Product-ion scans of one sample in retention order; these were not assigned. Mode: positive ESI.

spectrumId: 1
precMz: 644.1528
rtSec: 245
data:
  133.0891: 100
  89.0614: 72
  177.1169: 72
  221.1446: 37
  155.1022: 32
  124.0829: 26
  146.0981: 24
  102.0698: 24
  199.1337: 21
  168.1112: 19
  87.0458: 17
  243.1577: 13
  190.1260: 12
  80.0560: 11
  265.1734: 9
  166.0946: 9
  117.0937: 8
  144.0780: 7
  188.1066: 7
  131.0734: 7
  175.0990: 7
  232.1369: 6
  178.1224: 6
  254.1496: 5
  222.1486: 5
  642.3869: 5
  134.0923: 5
  212.1402: 5
  283.1758: 5
  353.2274: 5
  210.1236: 5
  159.1067: 4
  239.1569: 4
  90.0652: 4
  309.1847: 4
  642.6188: 3

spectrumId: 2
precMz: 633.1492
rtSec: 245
data:
  133.0900: 100
  177.1162: 79
  89.0615: 74
  221.1446: 40
  124.0837: 37
  199.1303: 35
  168.1110: 34
  102.0699: 31
  80.0558: 18
  155.1042: 18
  146.0967: 14
  87.0463: 13
  283.1824: 11
  461.3366: 11
  243.1573: 11
  117.0935: 10
  309.1996: 10
  190.1269: 8
  111.0775: 8
  371.2356: 7
  265.1711: 7
  219.1270: 7
  131.0737: 6
  232.1301: 6
  243.1338: 6
  90.0641: 5
  459.2890: 5
  234.1478: 5
  287.1866: 5
  607.0816: 5
  175.0957: 5
  210.1197: 5
  298.6802: 5
  169.1171: 4
  237.1426: 4
  222.1413: 4

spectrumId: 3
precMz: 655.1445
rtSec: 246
data:
  133.0889: 100
  89.0622: 77
  177.1163: 62
  199.1298: 31
  221.1433: 30
  155.1031: 25
  124.0823: 22
  146.0990: 19
  102.0699: 18
  80.0560: 16
  87.0467: 15
  175.1005: 15
  168.1106: 14
  243.1584: 11
  166.0955: 10
  178.1208: 10
  653.6423: 10
  265.1696: 9
  309.1989: 8
  117.0936: 8
  254.1514: 8
  144.0803: 8
  210.1235: 8
  235.8029: 8
  653.3771: 7
  131.0738: 6
  286.1854: 5
  201.1223: 5
  653.3011: 5
  111.0765: 5
  271.1525: 4
  276.1642: 4
  90.0664: 4
  315.1913: 4
  559.8159: 4
  161.0687: 4

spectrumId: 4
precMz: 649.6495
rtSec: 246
data:
  133.0893: 100
  89.0621: 62
  177.1178: 40
  188.1078: 24
  221.1438: 19
  155.1012: 17
  102.0706: 16
  166.0931: 16
  144.0826: 15
  168.1115: 15
  254.1512: 15
  210.1192: 14
  232.1328: 14
  124.0838: 14
  219.1243: 12
  199.1303: 11
  146.0962: 11
  265.1773: 8
  207.7897: 8
  131.0729: 8
  87.0458: 6
  190.1276: 6
  243.1517: 6
  134.0914: 6
  239.1565: 6
  80.0547: 6
  309.1799: 5
  234.1591: 5
  241.1374: 4
  481.2738: 4
  597.4100: 4
  90.0640: 4
  265.1548: 4
  485.9555: 4
  175.1000: 4
  347.1752: 4

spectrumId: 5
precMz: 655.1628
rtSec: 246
data:
  89.0615: 100
  133.0888: 94
  177.1163: 85
  221.1435: 36
  155.1029: 32
  102.0707: 30
  124.0826: 29
  199.1311: 27
  146.0981: 21
  243.1580: 20
  168.1123: 18
  87.0465: 18
  80.0550: 14
  190.1256: 13
  134.0933: 10
  117.0939: 10
  265.1701: 9
  90.0655: 8
  309.1975: 7
  166.0943: 7
  131.0726: 7
  178.1195: 7
  232.1350: 6
  175.0996: 6
  254.1508: 5
  287.1852: 5
  210.1185: 5
  219.1277: 5
  653.6371: 5
  371.2397: 4
  164.1114: 4
  279.8460: 4
  203.1350: 4
  397.2581: 4
  212.1384: 4
  459.2905: 4

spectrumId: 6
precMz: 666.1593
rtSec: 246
data:
  133.0889: 100
  89.0617: 97
  177.1169: 67
  155.1038: 33
  102.0696: 28
  221.1448: 27
  199.1306: 24
  146.0977: 21
  243.1584: 20
  87.0456: 18
  124.0845: 18
  664.6402: 16
  117.0941: 16
  168.1115: 16
  265.1689: 16
  166.0926: 15
  210.1203: 14
  188.1082: 14
  80.0560: 12
  131.0721: 12
  144.0799: 10
  309.2003: 8
  664.3895: 8
  287.1848: 7
  190.1252: 7
  164.1111: 7
  232.1310: 7
  115.0794: 6
  186.1209: 6
  283.1830: 6
  175.0982: 5
  393.2225: 5
  323.8564: 5
  331.1855: 5
  111.0723: 4
  190.0997: 4

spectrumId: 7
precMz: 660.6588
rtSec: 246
data:
  133.0888: 100
  89.0615: 67
  177.1154: 54
  146.0989: 28
  221.1400: 26
  155.1029: 24
  144.0800: 23
  199.1343: 22
  166.0925: 21
  210.1210: 21
  188.1090: 19
  87.0467: 17
  232.1352: 15
  168.1104: 14
  124.0816: 13
  80.0564: 12
  190.1270: 12
  265.1715: 12
  102.0675: 10
  137.0664: 9
  178.1206: 9
  243.1563: 9
  175.0950: 8
  254.1481: 8
  287.1780: 8
  276.1646: 8
  309.1881: 7
  298.1732: 7
  131.0727: 7
  342.2046: 6
  346.2161: 6
  555.1221: 6
  207.0578: 6
  272.8347: 5
  191.7719: 5
  207.7952: 5

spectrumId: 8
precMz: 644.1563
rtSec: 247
data:
  133.0886: 100
  89.0618: 90
  177.1165: 64
  221.1467: 40
  124.0860: 24
  102.0699: 24
  146.0983: 21
  199.1292: 20
  175.1013: 16
  190.1239: 15
  232.1355: 14
  155.1034: 13
  265.1639: 9
  188.1077: 8
  254.1480: 7
  111.0760: 7
  117.0938: 7
  87.0452: 6
  80.0572: 6
  131.0702: 5
  168.1110: 5
  243.1555: 5
  557.1639: 5
  641.3706: 5
  394.2321: 5
  359.1996: 4
  90.0645: 4
  113.0628: 4
  264.1602: 4
  287.1655: 4
  490.2622: 4
  604.3544: 4
  640.9133: 4
  134.0882: 4
  567.0607: 4
  207.0704: 3

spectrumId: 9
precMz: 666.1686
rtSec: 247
data:
  133.0890: 100
  89.0615: 76
  177.1158: 62
  221.1424: 31
  102.0695: 29
  146.0983: 28
  87.0456: 19
  243.1592: 15
  124.0836: 15
  134.0940: 14
  199.1283: 13
  80.0566: 12
  155.1023: 11
  117.0935: 10
  168.1079: 9
  212.1389: 8
  265.1722: 8
  190.1267: 6
  664.6418: 6
  131.0724: 6
  232.1339: 6
  283.1826: 5
  254.1468: 5
  111.0763: 5
  188.1095: 5
  219.1270: 5
  222.1458: 5
  229.8140: 5
  207.0629: 4
  210.1245: 4
  200.1316: 4
  294.8350: 4
  279.8536: 3
  239.1514: 3
  118.1011: 3
  175.0943: 3

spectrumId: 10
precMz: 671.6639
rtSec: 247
data:
  89.0620: 100
  133.0894: 84
  177.1153: 59
  124.0834: 40
  221.1452: 36
  166.0953: 36
  210.1206: 30
  146.0977: 29
  199.1288: 27
  87.0466: 26
  188.1088: 24
  102.0697: 16
  155.1033: 16
  117.0929: 15
  168.1129: 13
  111.0770: 13
  276.1639: 12
  232.1333: 10
  603.3189: 9
  254.1570: 9
  265.1601: 9
  283.1863: 8
  164.1095: 8
  175.1008: 8
  243.1588: 8
  179.1213: 7
  190.1269: 7
  271.1405: 7
  178.1173: 7
  287.1631: 7
  174.0780: 6
  131.0726: 6
  298.1782: 6
  134.0916: 6
  569.3243: 6
  309.1966: 6

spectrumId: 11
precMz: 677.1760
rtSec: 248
data:
  133.0890: 100
  89.0617: 72
  177.1171: 56
  221.1444: 46
  124.0840: 40
  199.1295: 29
  102.0697: 27
  155.1016: 17
  146.0984: 16
  243.1576: 15
  80.0560: 13
  87.0452: 13
  131.0723: 11
  168.1098: 11
  175.1010: 10
  117.0939: 10
  251.0851: 6
  210.1203: 6
  265.1748: 6
  504.2713: 5
  190.1255: 5
  219.1263: 5
  111.0749: 4
  188.1089: 4
  254.1531: 4
  91.0784: 4
  503.3270: 4
  164.1059: 4
  243.1256: 4
  115.0792: 4
  222.1443: 4
  371.2426: 4
  232.1418: 4
  287.1785: 4
  137.0696: 4
  283.1766: 4

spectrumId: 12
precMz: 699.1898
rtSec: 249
data:
  133.0891: 100
  177.1161: 81
  89.0612: 78
  221.1439: 40
  102.0694: 39
  199.1305: 32
  124.0836: 29
  155.1042: 28
  146.0984: 26
  87.0457: 25
  80.0563: 23
  265.1729: 21
  243.1579: 19
  168.1127: 17
  117.0937: 12
  190.1291: 11
  175.1012: 11
  166.0935: 10
  134.0943: 9
  144.0793: 9
  178.1203: 9
  212.1383: 8
  254.1500: 8
  131.0729: 7
  353.2248: 7
  111.0774: 6
  207.0603: 6
  266.1745: 5
  164.1124: 5
  188.1037: 5
  309.2007: 5
  232.1355: 5
  90.0655: 4
  219.1179: 4
  208.1324: 4
  327.2176: 4

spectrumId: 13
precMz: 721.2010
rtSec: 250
data:
  133.0891: 100
  89.0616: 98
  177.1162: 87
  221.1433: 47
  199.1317: 32
  87.0460: 31
  243.1563: 22
  102.0700: 21
  265.1694: 21
  124.0834: 20
  155.1044: 19
  146.0967: 18
  80.0565: 14
  117.0932: 11
  212.1394: 10
  190.1242: 10
  134.0936: 8
  178.1190: 8
  175.1003: 8
  188.1058: 8
  166.0976: 8
  309.1972: 8
  168.1110: 8
  131.0742: 8
  210.1203: 7
  90.0656: 6
  232.1368: 6
  107.0727: 6
  113.0602: 5
  219.1259: 5
  719.6848: 5
  718.9501: 5
  371.2325: 5
  327.2093: 4
  177.0867: 4
  115.0772: 4

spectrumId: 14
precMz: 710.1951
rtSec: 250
data:
  133.0893: 100
  89.0611: 80
  177.1163: 75
  221.1442: 33
  87.0458: 26
  102.0696: 25
  124.0837: 24
  199.1283: 22
  146.0983: 22
  265.1684: 20
  243.1581: 17
  168.1111: 15
  190.1255: 14
  117.0939: 14
  80.0573: 12
  175.0986: 11
  155.1039: 10
  131.0728: 9
  287.1849: 6
  188.1093: 5
  212.1395: 5
  283.1823: 5
  309.1976: 5
  90.0630: 5
  251.0864: 4
  111.0742: 4
  134.0929: 4
  657.3829: 4
  279.8494: 4
  661.4188: 4
  263.1404: 3
  113.0588: 3
  210.1230: 3
  708.1967: 3
  135.0910: 3
  232.1376: 3

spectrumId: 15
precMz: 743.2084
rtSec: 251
data:
  133.0887: 100
  89.0612: 84
  177.1163: 64
  221.1432: 40
  124.0838: 28
  199.1310: 27
  87.0456: 20
  155.1033: 18
  243.1590: 18
  146.0968: 16
  265.1719: 15
  117.0933: 14
  102.0692: 14
  741.6876: 12
  212.1378: 10
  80.0564: 10
  144.0803: 10
  131.0726: 10
  175.1011: 10
  168.1142: 9
  166.0966: 8
  276.1631: 8
  309.1989: 8
  178.1187: 8
  113.0629: 7
  353.2223: 7
  190.1231: 7
  111.0760: 7
  219.1254: 6
  134.0909: 6
  210.1192: 6
  164.1077: 5
  232.1390: 5
  188.1071: 5
  283.1789: 5
  254.1482: 5

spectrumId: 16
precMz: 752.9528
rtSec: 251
data:
  133.0891: 100
  89.0613: 94
  177.1158: 54
  221.1418: 37
  199.1300: 33
  243.1576: 28
  124.0834: 23
  265.1704: 21
  87.0458: 18
  752.9454: 17
  155.1013: 17
  102.0698: 17
  144.0806: 15
  146.0980: 14
  190.1276: 13
  166.0948: 12
  309.1938: 12
  80.0578: 11
  232.1345: 11
  254.1510: 10
  117.0946: 9
  159.1035: 8
  131.0734: 8
  751.4418: 7
  210.1217: 7
  178.1224: 7
  168.1115: 7
  212.1371: 7
  175.0993: 7
  353.2262: 6
  219.1289: 6
  113.0620: 6
  222.1468: 6
  115.0776: 5
  188.1087: 5
  239.1538: 5

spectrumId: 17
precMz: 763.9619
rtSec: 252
data:
  133.0885: 100
  89.0609: 92
  177.1168: 76
  221.1443: 45
  199.1307: 32
  124.0832: 26
  87.0456: 25
  265.1693: 24
  102.0689: 21
  168.1106: 18
  763.9515: 16
  146.0957: 16
  243.1570: 15
  155.1039: 14
  117.0931: 12
  80.0558: 11
  188.1064: 11
  190.1234: 9
  762.4529: 8
  166.0923: 8
  134.0936: 8
  309.1985: 8
  131.0705: 8
  210.1206: 8
  175.0998: 7
  232.1351: 7
  254.1488: 7
  353.2205: 7
  287.1837: 6
  219.1256: 6
  178.1162: 6
  90.0650: 6
  283.1813: 6
  144.0800: 6
  111.0734: 6
  212.1398: 5

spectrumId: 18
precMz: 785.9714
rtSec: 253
data:
  133.0886: 100
  89.0611: 89
  177.1154: 56
  221.1423: 43
  265.1705: 25
  785.9691: 23
  199.1299: 21
  124.0827: 21
  146.0963: 20
  168.1108: 19
  243.1546: 18
  117.0934: 16
  166.0930: 15
  80.0554: 14
  155.1036: 14
  102.0693: 14
  87.0462: 13
  287.1813: 13
  309.1971: 11
  113.0641: 10
  190.1256: 9
  188.1048: 9
  254.1483: 8
  144.0777: 8
  134.0916: 8
  175.1001: 7
  178.1209: 7
  131.0716: 7
  161.1208: 7
  232.1373: 6
  212.1331: 6
  353.2226: 6
  207.0582: 6
  219.1241: 6
  210.1203: 5
  784.2075: 5

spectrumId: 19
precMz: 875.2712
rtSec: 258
data:
  133.0855: 100
  89.0590: 75
  177.1116: 47
  221.1375: 31
  124.0803: 28
  265.1667: 23
  243.1512: 22
  199.1254: 21
  87.0426: 20
  102.0672: 19
  146.0946: 17
  117.0893: 14
  309.1902: 11
  131.0713: 10
  155.0981: 10
  873.7491: 10
  168.1089: 9
  80.0540: 9
  175.0963: 8
  188.1035: 8
  873.4935: 7
  872.7526: 7
  134.0885: 7
  353.2192: 6
  159.0992: 6
  144.0750: 6
  113.0582: 6
  212.1312: 5
  219.1175: 5
  397.2395: 4
  107.0702: 4
  767.4583: 4
  256.1586: 4
  573.3458: 4
  872.5221: 4
  166.0909: 4

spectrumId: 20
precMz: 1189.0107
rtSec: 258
data:
  1189.0107: 100
  1187.0066: 21
  1187.3391: 17
  1186.6903: 11
  177.1099: 9
  133.0855: 6
  1185.3645: 4
  89.0596: 4
  144.0785: 4
  221.1388: 4
  1186.0546: 3
  166.0938: 3
  1185.6898: 3
  251.0825: 3
  613.3438: 2
  233.0662: 2
  890.4960: 2
  1132.6615: 2
  437.2231: 2
  481.2373: 2
  117.0932: 2
  463.2316: 2
  131.0614: 2
  1153.0455: 2
  188.1045: 2
  656.2345: 2
  88.0475: 2
  184.0926: 2
  277.0889: 2
  585.2599: 2
  159.1154: 2
  235.7936: 2
  1008.9184: 2
  1181.6324: 2
  1186.3170: 2

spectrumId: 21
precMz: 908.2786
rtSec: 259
data:
  133.0842: 100
  177.1103: 80
  89.0578: 75
  221.1353: 38
  265.1613: 27
  243.1498: 23
  117.0887: 23
  906.7606: 21
  87.0425: 21
  199.1230: 19
  146.0917: 18
  124.0781: 15
  309.1877: 14
  175.0931: 14
  155.0991: 14
  168.1053: 12
  190.1183: 11
  287.1736: 10
  131.0673: 9
  161.1150: 9
  102.0657: 9
  178.1129: 8
  234.1447: 8
  113.0595: 8
  188.1027: 8
  906.5078: 7
  219.1169: 7
  212.1290: 7
  353.2124: 7
  134.0875: 7
  906.2738: 6
  906.0278: 6
  283.1714: 6
  397.2429: 6
  904.9859: 5
  115.0746: 5

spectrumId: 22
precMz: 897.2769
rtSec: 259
data:
  133.0850: 100
  89.0579: 65
  177.1099: 51
  221.1361: 35
  124.0794: 24
  87.0423: 23
  146.0932: 22
  199.1231: 22
  243.1499: 20
  265.1641: 19
  117.0894: 16
  155.0970: 16
  309.1875: 14
  131.0672: 14
  353.2136: 13
  190.1156: 13
  168.1057: 13
  895.7486: 12
  102.0656: 11
  175.0933: 10
  80.0541: 8
  299.1358: 8
  283.1653: 8
  219.1185: 7
  254.1382: 6
  113.0568: 6
  894.7747: 6
  895.0142: 6
  212.1312: 6
  134.0879: 6
  161.1154: 6
  895.2535: 5
  441.2621: 5
  144.0777: 5
  178.1140: 5
  135.0993: 5

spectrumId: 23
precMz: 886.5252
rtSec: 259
data:
  133.0840: 100
  89.0584: 89
  177.1097: 55
  221.1358: 34
  265.1622: 25
  124.0804: 23
  243.1471: 22
  190.1183: 21
  199.1241: 17
  287.1754: 16
  87.0407: 16
  309.1878: 16
  884.7386: 14
  161.1166: 14
  117.0885: 13
  131.0670: 13
  102.0654: 13
  168.1073: 13
  155.0985: 11
  80.0520: 10
  144.0748: 10
  299.1337: 8
  239.1433: 7
  283.1711: 7
  884.9961: 6
  885.0229: 6
  146.0911: 6
  90.0625: 6
  210.1109: 6
  134.0875: 6
  503.3076: 6
  883.9745: 6
  573.3358: 5
  485.2794: 5
  529.3160: 5
  201.1107: 5

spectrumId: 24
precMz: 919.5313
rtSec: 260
data:
  133.0830: 100
  89.0571: 75
  177.1088: 70
  221.1332: 39
  265.1598: 26
  243.1470: 24
  87.0412: 20
  124.0792: 20
  918.0146: 19
  199.1220: 18
  146.0909: 14
  117.0875: 14
  161.1129: 14
  168.1035: 13
  212.1284: 12
  309.1823: 12
  102.0650: 12
  917.7524: 12
  155.0957: 11
  219.1169: 11
  175.0920: 10
  190.1168: 9
  916.5086: 9
  131.0653: 9
  353.2083: 9
  287.1683: 8
  113.0578: 7
  232.1245: 7
  441.2596: 7
  617.3553: 7
  80.0530: 7
  234.1408: 7
  166.0862: 6
  331.1958: 6
  222.1355: 6
  283.1682: 6

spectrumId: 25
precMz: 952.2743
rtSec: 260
data:
  952.2755: 100
  133.0826: 95
  89.0565: 83
  177.1089: 39
  265.1571: 25
  221.1340: 24
  87.0422: 19
  949.2664: 14
  950.5368: 12
  134.0848: 11
  102.0649: 11
  188.0975: 11
  309.1797: 11
  949.5235: 11
  117.0892: 11
  949.7866: 10
  166.0880: 9
  243.1441: 9
  155.0993: 9
  353.2101: 8
  146.0911: 8
  276.1458: 8
  207.0490: 8
  277.0872: 8
  124.0773: 8
  945.0076: 8
  233.0624: 8
  175.0904: 8
  320.1726: 7
  161.1124: 6
  131.0633: 6
  199.1202: 6
  950.2740: 6
  321.1106: 6
  251.0750: 6

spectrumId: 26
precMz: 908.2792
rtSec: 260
data:
  133.0826: 100
  89.0579: 97
  177.1077: 52
  221.1355: 44
  146.0897: 39
  87.0418: 28
  124.0760: 27
  117.0879: 26
  199.1216: 24
  265.1578: 24
  243.1488: 21
  155.0948: 18
  287.1700: 18
  441.2631: 13
  906.7582: 13
  166.0874: 12
  353.2130: 12
  102.0656: 12
  212.1331: 11
  131.0672: 10
  309.1833: 10
  219.1202: 10
  277.0924: 9
  168.1023: 9
  161.1145: 9
  190.1107: 8
  705.4213: 8
  80.0541: 8
  144.0746: 8
  718.7556: 8
  905.7623: 7
  190.0973: 7
  327.1906: 7
  511.3042: 6
  693.4028: 6
  251.0772: 6

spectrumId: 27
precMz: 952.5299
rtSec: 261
data:
  133.0812: 100
  177.1060: 84
  89.0562: 83
  951.0190: 46
  221.1302: 34
  265.1539: 28
  243.1438: 24
  87.0407: 22
  199.1165: 22
  146.0879: 19
  102.0626: 19
  124.0764: 19
  950.7618: 18
  309.1810: 18
  175.0909: 16
  117.0860: 15
  168.1018: 14
  155.0925: 13
  131.0663: 13
  219.1178: 12
  161.1096: 11
  178.1091: 11
  190.1146: 10
  353.2034: 10
  188.0965: 10
  949.5108: 10
  287.1647: 10
  950.0222: 9
  949.7676: 9
  113.0555: 9
  948.9973: 8
  134.0837: 8
  212.1285: 8
  234.1424: 8
  397.2283: 8
  441.2540: 8

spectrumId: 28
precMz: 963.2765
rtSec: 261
data:
  963.2638: 100
  133.0806: 82
  177.1058: 55
  89.0564: 55
  961.7726: 27
  221.1312: 21
  87.0424: 20
  265.1508: 17
  117.0850: 16
  960.7761: 14
  199.1194: 13
  146.0882: 12
  155.0971: 11
  243.1472: 10
  90.0602: 10
  961.4921: 9
  166.0857: 8
  134.0841: 8
  144.0699: 8
  287.1686: 8
  219.1158: 8
  188.0973: 8
  961.0047: 7
  233.0639: 7
  212.1265: 7
  243.1151: 7
  210.1126: 7
  80.0528: 7
  102.0632: 6
  124.0783: 6
  961.2901: 6
  309.1822: 6
  131.0657: 6
  327.1846: 6
  960.2534: 6
  277.0844: 5

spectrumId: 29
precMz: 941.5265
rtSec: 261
data:
  133.0815: 100
  89.0559: 92
  177.1054: 70
  87.0407: 41
  221.1314: 35
  117.0871: 26
  265.1599: 25
  134.0838: 19
  243.1447: 19
  940.0038: 16
  146.0901: 15
  938.5281: 13
  353.2094: 13
  939.0210: 13
  131.0663: 13
  485.2914: 12
  124.0762: 12
  155.0966: 11
  102.0651: 11
  938.7786: 10
  190.1156: 10
  939.7657: 10
  80.0528: 9
  222.1349: 9
  113.0544: 9
  283.1591: 9
  233.0582: 8
  115.0703: 8
  168.0988: 8
  254.1293: 8
  144.0706: 8
  938.2479: 8
  617.3561: 8
  329.8563: 7
  331.1865: 7
  309.1747: 7

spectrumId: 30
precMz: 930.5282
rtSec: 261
data:
  133.0810: 100
  89.0564: 69
  177.1057: 65
  221.1305: 33
  929.0034: 26
  243.1406: 25
  124.0757: 23
  102.0634: 18
  265.1583: 17
  87.0393: 17
  146.0873: 15
  199.1184: 14
  117.0882: 14
  287.1661: 13
  168.1015: 12
  297.1113: 10
  80.0515: 9
  927.5087: 9
  175.0866: 9
  309.1771: 9
  714.4078: 9
  212.1269: 8
  441.2606: 8
  161.1118: 8
  927.7562: 8
  331.1934: 8
  210.1111: 8
  113.0573: 8
  300.8351: 7
  131.0607: 7
  927.2076: 7
  928.7305: 7
  529.2961: 7
  166.0796: 7
  189.0399: 7
  547.2939: 7

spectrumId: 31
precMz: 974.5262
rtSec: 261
data:
  974.5251: 100
  89.0555: 69
  133.0809: 61
  177.1049: 40
  221.1307: 29
  972.7804: 18
  972.0339: 16
  265.1545: 16
  146.0879: 15
  243.1435: 13
  124.0757: 12
  188.0975: 11
  232.1222: 11
  117.0857: 10
  87.0415: 9
  971.2604: 9
  972.2961: 9
  971.5173: 8
  113.0582: 8
  251.0696: 7
  168.1019: 7
  968.5197: 7
  971.7752: 7
  175.0892: 7
  102.0648: 7
  967.7558: 7
  144.0737: 6
  485.2769: 6
  131.0661: 6
  956.5036: 6
  972.5599: 6
  529.3113: 6
  254.1288: 6
  963.5212: 6
  972.4609: 6
  233.0627: 5

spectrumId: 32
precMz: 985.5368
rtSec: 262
data:
  985.5237: 100
  89.0558: 69
  133.0798: 67
  984.0247: 50
  221.1309: 36
  177.1039: 30
  117.0848: 21
  983.7751: 20
  243.1419: 20
  124.0753: 16
  131.0635: 15
  102.0643: 14
  265.1535: 14
  87.0393: 13
  146.0882: 11
  331.1902: 10
  983.2346: 10
  983.3030: 9
  144.0722: 9
  983.5307: 9
  309.1747: 8
  166.0832: 8
  353.1992: 8
  159.0934: 7
  222.1329: 7
  982.2911: 7
  982.7410: 7
  485.2668: 7
  168.1008: 6
  188.0961: 6
  175.0894: 6
  963.7584: 6
  969.5402: 6
  232.1312: 6
  80.0491: 6
  974.2809: 6

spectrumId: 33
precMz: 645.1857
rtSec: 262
data:
  133.0803: 100
  89.0555: 83
  177.1050: 68
  124.0758: 42
  102.0633: 30
  146.0880: 29
  221.1294: 27
  155.0928: 25
  168.1004: 22
  80.0509: 19
  199.1176: 19
  87.0402: 18
  243.1415: 12
  265.1537: 11
  190.1124: 10
  131.0645: 10
  166.0834: 9
  117.0858: 9
  188.0957: 9
  210.1085: 7
  144.0716: 6
  134.0838: 6
  175.0882: 6
  90.0592: 5
  178.1074: 5
  232.1201: 4
  212.1252: 4
  309.1736: 3
  254.1327: 3
  283.1641: 3
  111.0688: 3
  287.1647: 3
  219.1117: 3
  222.1340: 3
  164.0983: 3
  353.2012: 3

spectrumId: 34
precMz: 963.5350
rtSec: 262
data:
  89.0554: 100
  133.0804: 94
  177.1036: 54
  221.1305: 35
  87.0397: 34
  124.0773: 23
  117.0854: 21
  961.7629: 16
  962.0090: 16
  309.1770: 16
  243.1501: 15
  287.1685: 15
  157.0809: 15
  134.0860: 15
  102.0624: 14
  155.0948: 14
  961.5496: 13
  353.2042: 12
  961.4882: 12
  146.0884: 11
  131.0635: 10
  175.0898: 10
  90.0592: 9
  199.1193: 9
  251.0731: 9
  327.1851: 9
  80.0515: 9
  219.1092: 9
  168.0852: 9
  168.0999: 9
  961.2952: 8
  333.1751: 8
  101.0651: 8
  265.1539: 8
  603.3285: 8
  812.4453: 7

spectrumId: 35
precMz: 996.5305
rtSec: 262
data:
  996.5314: 100
  89.0558: 88
  133.0792: 85
  177.1066: 62
  994.7878: 30
  265.1522: 21
  221.1286: 20
  102.0646: 20
  87.0398: 20
  994.0419: 16
  243.1418: 15
  175.0862: 15
  993.7917: 14
  993.2749: 12
  199.1168: 12
  254.1344: 11
  178.1071: 11
  144.0730: 11
  168.1026: 11
  124.0771: 11
  309.1704: 10
  232.1211: 10
  287.1678: 10
  985.2640: 9
  993.5034: 9
  166.0854: 9
  210.1092: 9
  975.0235: 9
  113.0536: 8
  201.1046: 8
  978.5257: 8
  190.1100: 7
  994.3094: 7
  450.2497: 7
  748.4030: 7
  994.5198: 7

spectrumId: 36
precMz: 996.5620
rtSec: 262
data:
  133.0832: 100
  177.1071: 81
  89.0562: 73
  995.0521: 58
  221.1334: 47
  994.7955: 28
  243.1449: 22
  265.1606: 21
  175.0907: 20
  87.0416: 20
  161.1126: 17
  441.2585: 17
  309.1810: 16
  134.0872: 14
  994.0673: 12
  117.0869: 12
  168.1039: 11
  146.0868: 11
  353.2049: 11
  283.1615: 11
  199.1217: 11
  993.8074: 10
  251.0700: 10
  287.1708: 9
  507.2911: 9
  833.4314: 9
  102.0642: 9
  131.0636: 9
  155.0935: 9
  219.1133: 9
  661.3940: 9
  691.3705: 9
  124.0772: 8
  234.1449: 8
  994.4811: 8
  254.1284: 7

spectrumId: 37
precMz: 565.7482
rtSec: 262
data:
  133.0820: 100
  89.0566: 92
  177.1074: 64
  124.0772: 52
  102.0645: 42
  146.0898: 36
  80.0518: 34
  155.0953: 26
  221.1326: 24
  168.1026: 18
  199.1192: 18
  87.0412: 17
  166.0857: 10
  144.0736: 9
  117.0869: 9
  134.0867: 9
  131.0664: 8
  243.1462: 7
  175.0894: 7
  188.0980: 7
  190.1159: 6
  265.1581: 6
  111.0694: 5
  90.0595: 4
  232.1237: 4
  210.1099: 4
  178.1107: 4
  107.0679: 4
  164.1015: 4
  254.1338: 3
  113.0561: 3
  283.1637: 3
  115.0724: 3
  219.1160: 3
  212.1248: 3
  459.2708: 2

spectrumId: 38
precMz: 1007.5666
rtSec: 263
data:
  133.0808: 100
  89.0569: 60
  265.1630: 46
  1006.0563: 45
  221.1337: 42
  177.1080: 41
  124.0757: 38
  1005.8129: 37
  1004.5595: 31
  87.0411: 30
  243.1444: 26
  287.1748: 24
  1000.5538: 20
  117.0855: 19
  131.0671: 19
  210.1103: 17
  102.0626: 17
  251.0726: 16
  1005.5819: 16
  1005.0723: 15
  254.1409: 12
  617.3567: 12
  1005.4873: 12
  609.9258: 11
  90.0599: 11
  996.2674: 11
  991.5273: 11
  1005.2907: 11
  303.3753: 11
  146.0898: 11
  283.1699: 11
  1005.7227: 11
  992.9076: 10
  972.7999: 10

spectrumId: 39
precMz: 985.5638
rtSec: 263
data:
  133.0813: 100
  89.0574: 72
  177.1064: 34
  983.0466: 23
  87.0409: 22
  80.0503: 22
  984.0464: 21
  221.1343: 18
  265.1564: 17
  146.0892: 16
  353.2074: 14
  199.1200: 14
  243.1437: 12
  201.1089: 12
  983.2868: 12
  102.0667: 11
  155.0986: 11
  962.6456: 11
  779.4279: 10
  254.1276: 10
  287.1655: 10
  327.1965: 10
  661.3740: 9
  469.2415: 9
  178.1043: 9
  982.5363: 9
  574.3543: 8
  982.7988: 8
  144.0701: 8
  117.0862: 7
  175.0857: 7
  530.3132: 7
  203.1197: 7
  287.6837: 7
  331.1909: 7
  395.2288: 7

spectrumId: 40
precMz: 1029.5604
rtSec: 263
data:
  1029.5575: 100
  133.0815: 44
  89.0571: 23
  177.1066: 21
  1027.0775: 19
  1027.5610: 14
  207.0490: 13
  221.1303: 13
  1027.8098: 13
  1026.3030: 10
  1026.8168: 10
  146.0912: 9
  247.1483: 8
  265.1487: 8
  1026.5532: 8
  891.2472: 8
  124.0755: 7
  1010.5461: 7
  1024.3097: 7
  223.1507: 7
  493.7481: 7
  117.0859: 7
  635.3724: 7
  781.8058: 7
  323.8324: 6
  174.0745: 6
  233.0586: 6
  567.2813: 6
  131.0659: 6
  1019.5795: 6
  1026.1868: 6
  241.0681: 6
  1027.3375: 6
  159.0991: 6
  983.1983: 6
  1020.5270: 6

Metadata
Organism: Homo sapiens
Acquired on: impact
Preparation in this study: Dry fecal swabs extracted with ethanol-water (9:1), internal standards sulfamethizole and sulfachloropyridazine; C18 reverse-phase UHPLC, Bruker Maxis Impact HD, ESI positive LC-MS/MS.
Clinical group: healthy
Method: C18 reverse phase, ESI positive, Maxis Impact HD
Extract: ethanol-water (9:1)
Material: feces
Time: day 0
Title: Malawi Legume Study
Accession: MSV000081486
